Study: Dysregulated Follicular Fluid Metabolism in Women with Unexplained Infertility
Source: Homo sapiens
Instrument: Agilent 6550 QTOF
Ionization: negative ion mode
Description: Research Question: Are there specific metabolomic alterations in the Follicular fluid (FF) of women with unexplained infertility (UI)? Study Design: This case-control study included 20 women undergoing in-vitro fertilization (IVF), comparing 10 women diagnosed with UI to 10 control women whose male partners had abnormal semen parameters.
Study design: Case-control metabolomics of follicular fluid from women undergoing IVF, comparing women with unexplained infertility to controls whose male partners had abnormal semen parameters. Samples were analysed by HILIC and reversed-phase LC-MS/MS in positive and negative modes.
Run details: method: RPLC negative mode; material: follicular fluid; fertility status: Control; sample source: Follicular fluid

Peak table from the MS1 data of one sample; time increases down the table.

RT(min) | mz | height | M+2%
22.52 | 302.9825 | 3.5e2 | -
22.52 | 140.9919 | 3.5e2 | -
22.53 | 210.8387 | 5.0e2 | -
22.53 | 320.7368 | 3.6e2 | -
22.55 | 154.9486 | 1.1e3 | -
22.55 | 130.9207 | 5.9e2 | -
22.55 | 214.9213 | 5.5e2 | -
22.55 | 300.9860 | 5.4e2 | -
22.55 | 276.9832 | 4.8e2 | -
22.55 | 130.9632 | 4.2e2 | -
22.55 | 194.9858 | 4.1e2 | -
22.55 | 258.9806 | 3.9e2 | -
22.57 | 296.9452 | 4.1e2 | -
22.58 | 192.8828 | 5.9e2 | -
22.58 | 262.9889 | 5.3e2 | -
22.58 | 315.8255 | 4.6e2 | -
22.58 | 216.9151 | 4.4e2 | -
22.58 | 168.9862 | 3.8e2 | -
22.62 | 168.8294 | 1.1e3 | -
22.62 | 176.8314 | 1.1e3 | -
22.62 | 270.8567 | 7.2e2 | -
22.62 | 181.8925 | 3.4e2 | -
22.64 | 135.8915 | 5.3e2 | -
22.64 | 248.9895 | 4.2e2 | -
22.64 | 338.9782 | 2.6e2 | -
22.67 | 260.7803 | 9.9e2 | -
22.67 | 124.8868 | 4.3e2 | -
22.67 | 185.8696 | 4.2e2 | -
22.67 | 142.9882 | 4.0e2 | -
22.67 | 407.8945 | 3.7e2 | -
22.67 | 230.9036 | 3.7e2 | -
22.67 | 214.8481 | 3.0e2 | -
22.67 | 276.9891 | 2.9e2 | -
22.69 | 254.7631 | 4.0e2 | -
22.70 | 136.8605 | 5.2e2 | -
22.70 | 200.9481 | 4.7e2 | -
22.70 | 226.9876 | 4.5e2 | -
22.70 | 114.9307 | 3.9e2 | -
22.70 | 306.9915 | 3.8e2 | -
22.70 | 140.9505 | 3.7e2 | -
